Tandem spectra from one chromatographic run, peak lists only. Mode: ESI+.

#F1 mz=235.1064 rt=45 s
111.0534: 18%
113.9635: 7%
131.9742: 16%
151.0389: 49%
154.9900: 2%
207.0319: 2%
211.9315: 2%
229.9276: 5%
235.1062: 100%

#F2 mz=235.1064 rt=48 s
111.0534: 15%
113.9634: 7%
131.9742: 12%
151.0389: 48%
193.1220: 2%
207.0322: 2%
211.9310: 2%
229.9268: 5%
235.1060: 100%

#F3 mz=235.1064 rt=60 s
111.0533: 18%
113.9634: 6%
131.9742: 8%
151.0388: 46%
163.0269: 1%
181.0371: 2%
207.0330: 4%
207.0541: 11%
225.0638: 2%
229.9272: 4%
235.1059: 100%

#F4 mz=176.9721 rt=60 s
62.0386: 6%
62.8866: 5%
66.0072: 6%
81.0806: 5%
128.9498: 11%
130.9805: 6%
143.0323: 8%
146.9608: 17%
149.0122: 80%
149.0226: 16%
153.9363: 56%
153.9978: 23%
167.0222: 100%
171.9471: 11%
176.9701: 8%

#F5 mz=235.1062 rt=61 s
111.0534: 17%
113.9635: 5%
131.9741: 9%
151.0388: 50%
207.0325: 4%
207.0531: 7%
211.9300: 2%
229.9259: 3%
235.1059: 100%

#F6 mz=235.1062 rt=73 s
111.0534: 16%
113.9632: 4%
131.9742: 7%
151.0388: 52%
207.0324: 2%
229.9272: 3%
235.1060: 100%

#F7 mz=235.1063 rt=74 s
111.0533: 14%
113.9632: 4%
131.9741: 7%
151.0387: 46%
207.0302: 1%
207.0528: 1%
229.9269: 3%
235.1058: 100%

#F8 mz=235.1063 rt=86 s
111.0533: 16%
113.9631: 4%
131.9742: 6%
151.0388: 49%
207.0309: 2%
224.9279: 2%
229.9270: 3%
235.1058: 100%

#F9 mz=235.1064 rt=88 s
111.0533: 18%
113.9636: 4%
131.9741: 7%
151.0388: 47%
207.0305: 2%
229.9256: 3%
235.1059: 100%

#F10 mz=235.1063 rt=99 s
111.0533: 17%
113.9633: 2%
131.9739: 6%
148.9892: 2%
151.0387: 43%
207.0305: 3%
229.9263: 4%
235.1057: 100%

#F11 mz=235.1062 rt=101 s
111.0532: 17%
113.9637: 3%
131.9740: 6%
148.9895: 3%
151.0386: 48%
207.0315: 5%
207.0537: 2%
229.9258: 3%
235.1055: 100%

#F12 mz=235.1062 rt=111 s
111.0533: 18%
113.9633: 3%
131.9739: 6%
148.9900: 3%
151.0388: 47%
207.0309: 5%
229.9265: 4%
235.1059: 100%

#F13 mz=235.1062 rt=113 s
111.0534: 17%
113.9632: 2%
131.9741: 6%
151.0388: 48%
207.0314: 2%
229.9262: 3%
235.1060: 100%

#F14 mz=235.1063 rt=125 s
111.0533: 19%
113.9637: 2%
131.9740: 5%
151.0388: 50%
207.0315: 4%
229.9260: 3%
235.1059: 100%

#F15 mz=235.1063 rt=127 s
111.0532: 17%
113.9636: 2%
131.9741: 5%
151.0387: 49%
207.0317: 3%
229.9263: 3%
235.1056: 100%

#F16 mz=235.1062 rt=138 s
111.0532: 17%
113.9635: 3%
131.9738: 3%
151.0387: 46%
207.0531: 2%
229.9268: 3%
235.1057: 100%

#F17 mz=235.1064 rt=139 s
111.0534: 17%
113.9632: 2%
131.9741: 5%
151.0388: 46%
207.0533: 2%
229.9270: 3%
235.1059: 100%

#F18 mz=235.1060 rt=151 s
111.0533: 17%
113.9634: 3%
131.9734: 4%
151.0386: 45%
207.0317: 2%
207.0546: 2%
229.9281: 3%
235.1057: 100%

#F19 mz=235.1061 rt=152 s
111.0531: 16%
113.9634: 2%
131.9739: 4%
151.0385: 48%
207.0301: 2%
229.9266: 3%
235.1056: 100%

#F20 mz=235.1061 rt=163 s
111.0533: 16%
113.9634: 2%
131.9742: 4%
151.0388: 45%
229.9276: 2%
235.1059: 100%

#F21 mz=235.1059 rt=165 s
111.0533: 20%
113.9630: 2%
131.9738: 5%
151.0387: 48%
207.0536: 2%
224.9267: 2%
229.9275: 3%
235.1057: 100%

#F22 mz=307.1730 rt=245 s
185.1363: 100%
186.1397: 8%
307.1730: 76%

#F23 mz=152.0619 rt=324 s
103.0541: 1%
127.0545: 1%
145.0648: 2%
146.0681: 1%
150.0464: 1%
152.0620: 100%

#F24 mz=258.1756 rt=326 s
167.0852: 30%
168.0883: 61%
169.0918: 100%

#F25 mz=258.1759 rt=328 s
103.9093: 5%
108.8959: 5%
109.9137: 5%
118.9677: 5%
135.0030: 5%
139.1007: 5%
167.0856: 34%
168.0884: 81%
169.0918: 100%
183.0547: 5%
198.9914: 5%
227.7980: 5%
239.1387: 8%

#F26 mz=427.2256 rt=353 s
123.0415: 48%
137.0569: 20%
177.0877: 7%
179.1043: 71%
181.0833: 48%
183.0628: 40%
195.0989: 30%
197.0783: 19%
215.7814: 6%
223.0941: 56%
235.1300: 15%
237.1102: 26%
255.1199: 95%
258.1989: 7%
289.0366: 6%
295.1512: 73%
319.7642: 6%
427.2316: 100%

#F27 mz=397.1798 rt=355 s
70.8773: 4%
84.9152: 5%
97.9288: 4%
121.0619: 8%
123.0415: 15%
137.0570: 24%
165.0513: 8%
179.1040: 8%
193.0829: 8%
207.0990: 48%
209.0781: 47%
223.0927: 9%
267.1195: 100%
323.1442: 14%
346.0726: 5%
379.2058: 8%
389.1260: 5%
397.1757: 21%

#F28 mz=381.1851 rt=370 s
123.0416: 13%
163.0727: 11%
177.0883: 31%
191.0678: 8%
193.0842: 8%
209.0780: 54%
215.1409: 9%
223.0945: 12%
233.1508: 39%
251.0895: 17%
293.1379: 8%
293.1738: 10%
303.1576: 13%
307.1523: 14%
321.1322: 9%
321.1662: 56%
323.1466: 14%
381.1878: 100%

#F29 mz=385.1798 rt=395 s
53.9256: 4%
123.0410: 31%
137.0571: 34%
152.0218: 4%
179.1039: 16%
181.0827: 12%
183.0630: 12%
197.0779: 14%
219.0981: 4%
227.2515: 5%
237.1102: 8%
255.1198: 100%
296.1079: 5%
307.2964: 4%
308.1698: 4%
375.9714: 4%
385.1798: 14%

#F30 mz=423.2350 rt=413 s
123.0406: 10%
163.0719: 7%
177.0871: 7%
181.0822: 9%
192.2274: 9%
206.0913: 9%
209.0775: 10%
221.1128: 11%
223.0935: 9%
251.0876: 6%
251.1240: 10%
262.7777: 6%
277.1386: 12%
309.1630: 8%
335.1826: 9%
363.1778: 14%
365.1899: 15%
423.2380: 100%

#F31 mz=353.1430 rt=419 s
50.9261: 2%
50.9710: 2%
61.0340: 2%
123.0408: 6%
153.8852: 2%
178.1843: 2%
181.0833: 19%
195.0990: 8%
235.1297: 4%
237.1090: 6%
237.9384: 2%
277.1400: 4%
293.1730: 4%
295.1507: 30%
335.0893: 2%
335.1829: 6%
353.1450: 100%

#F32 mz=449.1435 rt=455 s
83.0482: 4%
147.1160: 6%
260.9920: 21%
279.0041: 3%
337.0229: 97%
355.0337: 4%
393.0854: 100%
449.1490: 13%

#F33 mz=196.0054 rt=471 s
172.9890: 100%
190.9996: 70%
196.0048: 22%

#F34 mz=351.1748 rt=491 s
89.9659: 7%
121.0621: 7%
123.0417: 18%
169.9348: 6%
193.0838: 8%
230.2596: 7%
237.1117: 15%
249.1477: 6%
291.1579: 17%
293.1361: 22%
293.1730: 7%
351.1775: 100%

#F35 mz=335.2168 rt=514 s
111.0051: 2%
245.0622: 2%
247.2025: 49%
273.2180: 14%
289.2137: 4%
317.2076: 49%
335.2177: 100%

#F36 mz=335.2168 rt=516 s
90.8871: 1%
193.0845: 2%
215.0531: 3%
242.8718: 1%
245.0637: 5%
247.2025: 29%
255.0013: 1%
273.2177: 10%
275.0737: 6%
275.1641: 2%
277.1416: 4%
277.1767: 2%
289.2132: 3%
305.0846: 2%
309.2472: 2%
317.2074: 32%
322.9751: 1%
335.2173: 100%

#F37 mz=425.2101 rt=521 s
111.1437: 6%
123.0413: 30%
137.0565: 36%
145.1894: 5%
145.8679: 6%
179.1031: 18%
181.0823: 6%
192.8415: 6%
193.0822: 13%
193.1174: 9%
195.0984: 6%
207.0983: 6%
215.0887: 30%
223.0921: 22%
237.1089: 22%
295.1505: 100%
321.2410: 6%
425.2066: 9%

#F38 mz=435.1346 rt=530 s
114.9980: 7%
263.1591: 7%
273.8167: 7%
277.1763: 8%
334.9061: 7%
335.2155: 6%
351.0682: 10%
361.2342: 8%
369.0819: 13%
375.2511: 21%
375.7489: 6%
377.2290: 22%
389.1060: 33%
394.1136: 14%
407.1168: 100%
412.1233: 61%
428.2221: 10%
430.1332: 62%

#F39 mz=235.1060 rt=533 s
111.0536: 22%
151.0391: 55%
152.0424: 3%
235.1062: 100%

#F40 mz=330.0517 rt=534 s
289.0241: 4%
307.0356: 100%
308.0384: 8%
325.0462: 81%
326.0490: 7%
330.0514: 18%

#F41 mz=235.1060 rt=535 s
111.0534: 16%
151.0388: 46%
235.1058: 100%

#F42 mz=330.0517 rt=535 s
289.0237: 4%
307.0352: 65%
325.0458: 100%
330.0511: 14%

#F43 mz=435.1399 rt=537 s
351.0693: 3%
369.0806: 10%
389.1069: 23%
394.1107: 7%
407.1178: 100%
412.1229: 74%
430.1337: 60%
435.1390: 11%

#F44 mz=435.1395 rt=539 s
351.0703: 4%
369.0813: 10%
389.1067: 23%
394.1100: 6%
407.1177: 100%
412.1229: 54%
430.1337: 47%
435.1397: 7%

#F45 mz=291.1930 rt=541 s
50.0094: 5%
61.0770: 4%
69.0927: 6%
107.9685: 5%
108.0446: 6%
125.8758: 6%
185.7760: 5%
190.1721: 5%
206.7997: 5%
291.1933: 100%

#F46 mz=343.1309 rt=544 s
60.9242: 1%
65.9657: 1%
84.0400: 1%
98.8749: 1%
125.8726: 1%
126.9867: 1%
183.9244: 1%
190.9873: 1%
282.2798: 2%
343.1308: 100%

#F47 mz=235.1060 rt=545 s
111.0533: 16%
151.0387: 47%
235.1057: 100%

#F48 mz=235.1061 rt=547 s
111.0533: 16%
151.0388: 46%
235.1057: 100%

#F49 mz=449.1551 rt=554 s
123.0791: 4%
191.2440: 4%
193.0823: 5%
277.1372: 3%
279.1915: 6%
291.1549: 7%
319.2250: 5%
335.1202: 5%
365.0844: 6%
383.0973: 14%
389.2245: 4%
391.2431: 6%
403.1219: 18%
408.1245: 8%
421.1329: 100%
426.1389: 64%
444.1494: 66%
449.1510: 8%

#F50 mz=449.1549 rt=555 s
100.8845: 3%
119.9655: 3%
158.9333: 3%
193.0838: 6%
277.1405: 3%
291.1913: 3%
319.2247: 8%
334.3590: 3%
347.2879: 3%
365.0881: 6%
383.0954: 21%
389.2281: 5%
403.1210: 24%
408.1287: 8%
421.1332: 100%
426.1385: 51%
444.1491: 54%
449.1532: 9%

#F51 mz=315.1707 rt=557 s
114.9612: 4%
153.1023: 5%
154.1084: 51%
155.1122: 3%
170.0856: 95%
171.0892: 6%
186.1648: 4%
315.1708: 100%

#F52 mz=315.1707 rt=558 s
114.9612: 4%
153.1023: 4%
154.1085: 43%
155.1122: 3%
170.0856: 81%
171.0892: 6%
186.1649: 4%
315.1709: 100%

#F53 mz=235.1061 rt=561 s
111.0533: 17%
151.0387: 46%
235.1057: 100%

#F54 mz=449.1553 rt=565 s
383.0974: 13%
403.1232: 24%
408.1271: 4%
421.1342: 100%
426.1394: 32%
444.1501: 26%
449.1535: 4%

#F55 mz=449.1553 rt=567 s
383.0967: 14%
403.1227: 23%
408.1244: 4%
421.1337: 100%
426.1387: 25%
444.1497: 21%

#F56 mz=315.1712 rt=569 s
114.9609: 3%
153.1021: 3%
154.1083: 34%
170.0854: 61%
186.1641: 3%
315.1703: 100%

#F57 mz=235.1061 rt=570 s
111.0533: 16%
151.0388: 48%
235.1058: 100%

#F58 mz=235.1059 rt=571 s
111.0533: 17%
151.0388: 50%
235.1058: 100%

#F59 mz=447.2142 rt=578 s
88.0137: 3%
163.9456: 2%
168.9658: 3%
185.0434: 3%
185.1541: 5%
215.0526: 8%
224.2001: 2%
228.9044: 3%
245.0625: 13%
275.0735: 10%
297.1669: 3%
327.1776: 43%
357.1878: 20%
387.1988: 43%
387.2474: 3%
417.2090: 55%
419.1776: 2%
447.2205: 100%

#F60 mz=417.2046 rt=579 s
185.0407: 3%
185.1531: 5%
215.0519: 9%
245.0630: 8%
284.2647: 2%
297.1653: 5%
327.1768: 75%
330.8386: 2%
357.1872: 31%
387.1977: 55%
417.2091: 100%

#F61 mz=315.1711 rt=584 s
114.9610: 2%
153.1021: 3%
154.1082: 35%
170.0853: 59%
181.0865: 3%
186.1648: 3%
283.1142: 2%
297.3337: 2%
315.1700: 100%

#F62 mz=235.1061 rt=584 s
111.0534: 16%
151.0388: 46%
235.1060: 100%

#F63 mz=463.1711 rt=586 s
127.9900: 5%
132.8948: 5%
152.8549: 5%
193.2092: 5%
213.9709: 5%
230.2814: 5%
243.9084: 7%
315.2234: 5%
381.1194: 5%
383.3803: 5%
395.0985: 5%
397.1114: 35%
405.2977: 11%
417.1401: 35%
433.2049: 7%
435.1493: 100%
440.1543: 35%
458.1649: 32%

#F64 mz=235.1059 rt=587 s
111.0532: 16%
151.0386: 45%
235.1055: 100%

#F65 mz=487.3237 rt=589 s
69.8802: 2%
74.9400: 2%
80.9473: 3%
81.0540: 3%
100.9408: 2%
101.0431: 2%
114.9047: 2%
116.1127: 2%
138.0811: 2%
149.1812: 3%
174.9771: 2%
231.7464: 2%
261.1296: 3%
331.2175: 2%
371.1613: 21%
432.9251: 2%
469.8217: 2%
487.3186: 100%

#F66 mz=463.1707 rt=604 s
69.0444: 3%
360.2830: 3%
381.1144: 5%
397.1126: 16%
399.1280: 10%
417.1384: 51%
435.1490: 100%
440.1546: 12%
458.1653: 8%

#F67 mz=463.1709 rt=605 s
291.2299: 3%
381.1214: 4%
393.1043: 4%
395.0952: 3%
397.1134: 15%
399.1262: 8%
417.1381: 41%
420.1299: 3%
433.2032: 3%
435.1489: 100%
440.1537: 10%
458.1656: 7%

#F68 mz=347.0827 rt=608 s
83.0441: 1%
99.9507: 1%
162.1396: 1%
194.1112: 1%
229.9924: 1%
248.1557: 1%
251.1416: 1%
270.1817: 1%
275.1088: 1%
277.1661: 1%
307.6855: 1%
312.9608: 1%
317.9998: 1%
332.0568: 1%
347.0823: 100%

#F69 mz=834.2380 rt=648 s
91.0570: 28%
149.0447: 17%
167.0552: 61%
225.0428: 29%
239.0948: 77%
240.0959: 22%
241.0922: 24%
285.0092: 18%
299.0613: 100%
300.0620: 37%
301.0594: 42%
355.0694: 80%
356.0700: 43%
357.0676: 55%
359.0280: 42%
360.0289: 21%
361.0258: 29%
373.0795: 17%

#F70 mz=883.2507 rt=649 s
91.0075: 77%
128.0689: 84%
147.1096: 75%
167.0117: 70%
232.9557: 85%
269.0116: 90%
393.1762: 100%
436.8337: 77%
446.0541: 93%
455.2090: 88%
463.8804: 89%
537.4075: 78%
563.9308: 76%
595.6151: 86%
763.3366: 77%

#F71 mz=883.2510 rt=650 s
63.9390: 81%
86.9554: 80%
94.9752: 81%
119.0275: 98%
234.0661: 82%
265.2398: 100%
283.1057: 92%
346.0106: 91%
371.8072: 82%
422.3167: 85%
460.2306: 93%
479.7342: 93%
496.2646: 95%

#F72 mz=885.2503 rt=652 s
62.8978: 13%
76.0969: 11%
188.9869: 14%
199.1335: 60%
224.0476: 12%
240.9799: 12%
255.2309: 100%
257.8339: 12%
330.7415: 13%
504.7086: 14%
542.5640: 14%
639.6837: 13%

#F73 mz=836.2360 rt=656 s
91.0571: 50%
167.0551: 73%
225.0426: 32%
239.0947: 92%
240.0949: 45%
241.0918: 54%
299.0612: 89%
300.0617: 55%
301.0588: 100%
302.0594: 30%
355.0684: 53%
356.0696: 55%
357.0669: 99%
358.0677: 31%
359.0332: 28%
359.0668: 28%
360.0278: 31%
361.0257: 59%

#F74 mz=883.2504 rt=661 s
58.8973: 59%
61.9520: 70%
77.0258: 68%
80.0357: 60%
88.9307: 71%
105.9393: 62%
127.8720: 62%
196.0053: 66%
199.0069: 100%
213.1424: 67%
270.1630: 67%
514.9914: 76%
583.1519: 71%
599.9789: 71%
682.8113: 83%

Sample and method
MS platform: LTQ Orbitrap Elite
Study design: Coastal water and aerosol samples were collected near a sewage-polluted river mouth and at a reference site to test whether coastal water pollution transfers to air in sea spray aerosol. Non-targeted LC-MS/MS was used to find chemical links between polluted water and aerosol.
This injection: run type: blank
Study: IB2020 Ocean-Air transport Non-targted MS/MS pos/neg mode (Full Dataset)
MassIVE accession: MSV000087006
